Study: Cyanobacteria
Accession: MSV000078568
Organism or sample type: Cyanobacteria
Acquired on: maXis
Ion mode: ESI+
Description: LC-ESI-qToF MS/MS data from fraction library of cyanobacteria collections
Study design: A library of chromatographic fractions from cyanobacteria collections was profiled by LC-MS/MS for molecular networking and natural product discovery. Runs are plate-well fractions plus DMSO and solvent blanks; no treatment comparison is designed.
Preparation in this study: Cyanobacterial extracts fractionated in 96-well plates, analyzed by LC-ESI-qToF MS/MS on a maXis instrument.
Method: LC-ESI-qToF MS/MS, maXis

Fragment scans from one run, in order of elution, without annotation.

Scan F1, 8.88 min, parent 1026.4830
- 162.0958=45.06
- 171.0547=37.83
- 193.0987=41.45
- 237.1368=42.35
- 275.1166=38.74
- 279.1255=100.00
- 292.0741=42.35
- 301.2092=38.74
- 328.2456=45.94
- 335.1981=36.95
- 339.1011=47.76
- 355.1375=40.54
- 394.1045=41.45
- 407.3272=49.56
- 419.0844=49.56
- 457.2019=37.83
- 462.2416=40.54
- 474.0708=44.15
- 537.0765=39.65
- 545.3226=45.94
- 550.1762=37.83
- 590.1711=43.24
- 637.2389=39.65
- 669.3784=43.24
- 722.3144=41.45
- 837.5071=38.74
- 932.5815=42.35
- 941.3421=40.54

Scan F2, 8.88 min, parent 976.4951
- 136.1163=56.13
- 231.0951=45.63
- 241.0513=46.48
- 245.1069=46.48
- 313.1228=46.48
- 323.0880=46.48
- 334.1277=54.40
- 334.2878=51.76
- 341.1455=58.77
- 365.2109=50.88
- 443.2200=42.99
- 530.2214=47.36
- 539.1653=42.99
- 548.0822=43.87
- 569.2087=58.77
- 587.4329=44.75
- 665.3635=45.63
- 743.3479=45.63
- 775.2758=43.87
- 862.3754=52.64
- 914.4752=64.91
- 915.4550=70.19
- 926.4245=50.00
- 940.4407=56.13
- 958.4359=82.45
- 972.4610=47.36
- 973.2506=100.00
- 974.0835=63.15

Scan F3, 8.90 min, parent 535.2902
- 123.1207=36.97
- 174.0613=29.09
- 181.0705=41.82
- 219.0216=29.69
- 225.0686=32.12
- 260.1632=31.50
- 263.1282=51.52
- 332.8447=29.09
- 346.1374=33.32
- 397.1369=30.91
- 419.6952=29.69
- 433.2092=37.57
- 434.2445=34.54
- 435.2513=44.21
- 436.2587=41.22
- 442.7467=33.32
- 448.2126=43.62
- 459.3152=44.21
- 477.2569=30.29
- 506.2462=36.97
- 506.3043=31.50
- 507.2761=90.26
- 508.2713=35.14
- 517.7432=30.91
- 532.4097=59.38
- 533.0666=29.69
- 533.2530=57.58
- 533.3694=100.00

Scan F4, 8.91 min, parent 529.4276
- 100.9261=60.69
- 133.0937=67.86
- 158.9664=58.30
- 171.1355=70.25
- 190.0849=54.75
- 205.1372=57.14
- 207.1489=48.81
- 220.0981=54.75
- 222.0482=48.81
- 226.9507=53.56
- 262.1960=66.67
- 272.0977=53.56
- 279.1255=54.75
- 295.1400=50.00
- 307.0576=52.36
- 309.0977=63.08
- 343.6794=48.81
- 358.2235=57.14
- 362.1821=58.30
- 375.2441=51.19
- 391.2098=51.19
- 413.6662=48.81
- 425.7103=61.89
- 441.0230=67.86
- 481.3746=60.69
- 498.5197=54.75
- 505.2614=100.00
- 527.3098=69.06

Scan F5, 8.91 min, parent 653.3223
- 116.0672=29.12
- 133.1029=23.29
- 156.0565=23.29
- 245.9458=25.40
- 308.6989=27.53
- 339.1879=24.88
- 388.2198=29.12
- 415.1937=23.81
- 425.3202=24.35
- 449.1983=51.34
- 478.7756=25.94
- 481.2218=24.35
- 489.2315=23.81
- 493.3429=25.40
- 505.2226=25.94
- 523.2783=25.40
- 533.2368=29.64
- 551.2569=30.17
- 561.2516=100.00
- 562.2554=51.87
- 589.2399=33.35
- 633.3962=26.46
- 635.2836=51.34
- 636.2921=24.35
- 650.3018=23.81
- 650.4194=24.88
- 651.0947=24.35
- 651.3027=28.58

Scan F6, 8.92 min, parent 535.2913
- 172.0064=21.49
- 206.0534=23.15
- 234.0577=21.49
- 255.1478=20.67
- 268.1335=23.56
- 277.2238=23.97
- 406.2173=30.17
- 419.2099=23.15
- 421.2272=27.68
- 425.6655=22.73
- 433.2040=30.17
- 434.2410=21.08
- 435.2513=57.46
- 436.2584=39.27
- 447.2184=100.00
- 448.2162=39.68
- 448.2646=33.90
- 477.7227=22.73
- 489.2788=24.39
- 506.2370=46.29
- 507.2738=100.00
- 508.2728=46.68
- 532.3528=30.58
- 533.0787=27.68
- 533.2524=70.24
- 533.3385=26.88
- 533.3768=54.54
- 533.4226=26.05

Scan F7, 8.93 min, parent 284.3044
- 97.0688=33.15
- 102.0892=26.84
- 107.0869=22.62
- 125.1008=23.16
- 133.0869=24.74
- 135.1162=24.74
- 137.1274=31.05
- 139.1166=21.58
- 149.1309=27.36
- 153.1228=27.89
- 167.1392=29.48
- 168.1365=21.58
- 172.1708=27.36
- 177.1632=22.11
- 181.1564=22.62
- 182.1614=26.31
- 185.1536=43.67
- 195.1732=21.05
- 205.1970=25.26
- 213.1850=23.69
- 215.0606=25.26
- 223.2429=25.26
- 225.2271=24.74
- 247.2395=65.78
- 248.2439=45.24
- 252.1397=23.16
- 265.2468=100.00
- 280.0210=21.58

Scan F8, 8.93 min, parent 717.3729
- 121.0996=6.32
- 129.0766=6.09
- 177.0360=7.36
- 204.0698=5.63
- 217.1995=5.41
- 247.1336=5.17
- 252.0481=5.17
- 276.2654=6.90
- 281.0844=5.63
- 315.2978=6.32
- 328.2244=5.17
- 334.1862=6.44
- 344.2629=5.86
- 462.1908=5.63
- 515.3237=8.28
- 541.6021=6.09
- 552.4386=5.17
- 612.2679=5.75
- 633.1815=5.17
- 679.3684=65.87
- 680.3756=39.55
- 681.3728=74.03
- 682.3723=15.41
- 683.3736=11.73
- 684.3686=7.82
- 703.2715=10.23
- 715.2307=6.21
- 715.3480=100.00

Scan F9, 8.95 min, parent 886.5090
- 116.0697=31.86
- 176.1051=18.56
- 200.0919=16.34
- 218.0542=16.90
- 224.2376=21.88
- 244.1236=18.83
- 262.2801=25.48
- 276.1543=21.61
- 290.2462=100.00
- 291.2496=19.95
- 377.2482=16.90
- 424.2588=17.72
- 458.3522=16.90
- 468.3470=30.74
- 486.3109=24.93
- 487.3234=16.34
- 620.4158=18.00
- 800.4597=19.11
- 802.4627=16.90
- 832.4891=20.22
- 834.4769=18.27
- 851.5063=18.27
- 852.4996=37.38
- 868.4654=44.31
- 869.4717=20.49
- 870.4630=41.25
- 871.4728=32.41
- 884.4213=21.61

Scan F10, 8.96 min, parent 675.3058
- 110.0263=51.70
- 189.0466=38.15
- 219.1780=43.23
- 221.0087=39.00
- 229.0546=52.55
- 233.0145=44.09
- 240.1193=39.00
- 276.2643=59.32
- 284.2869=44.91
- 308.1855=42.38
- 314.1714=46.64
- 327.2192=38.15
- 349.6793=38.15
- 377.1940=61.02
- 420.2544=44.09
- 434.2204=53.41
- 478.1318=52.55
- 497.3079=42.38
- 513.2169=65.28
- 558.2604=55.11
- 577.2722=51.70
- 586.2496=39.00
- 601.2430=100.00
- 602.2482=59.32
- 603.2482=59.32
- 635.2817=39.83
- 639.4902=52.55
- 656.2770=43.23

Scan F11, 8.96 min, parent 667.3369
- 63.0682=14.33
- 294.2759=12.44
- 298.0916=13.25
- 306.2529=14.06
- 327.2246=12.71
- 334.0735=17.31
- 365.0213=15.68
- 418.0833=14.06
- 428.0876=12.71
- 428.1494=16.22
- 436.1825=13.25
- 463.2055=16.22
- 475.3723=13.25
- 482.4937=16.49
- 499.2494=14.87
- 503.2467=13.25
- 515.2544=12.97
- 535.3212=12.71
- 545.2612=13.25
- 579.2838=17.31
- 589.2782=100.00
- 590.2798=35.97
- 592.2722=16.76
- 596.3624=12.97
- 649.3024=34.06
- 650.3063=27.30
- 652.2811=16.22
- 665.3177=21.63

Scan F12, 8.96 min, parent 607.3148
- 121.1008=12.96
- 164.0618=11.49
- 202.1128=12.71
- 218.0539=11.74
- 224.0310=12.96
- 262.2511=12.71
- 327.2266=100.00
- 328.2324=38.13
- 340.2115=13.94
- 351.1360=11.98
- 406.3202=11.74
- 429.7198=13.45
- 432.2030=13.45
- 461.2393=15.15
- 478.2385=15.15
- 479.2422=19.07
- 506.2360=11.74
- 533.2545=38.13
- 534.2592=15.89
- 535.2715=23.96
- 550.2590=22.24
- 551.2686=14.18
- 552.2563=13.20
- 569.4930=11.74
- 593.2802=15.89
- 603.4062=11.74
- 604.4514=12.47
- 605.4220=12.96
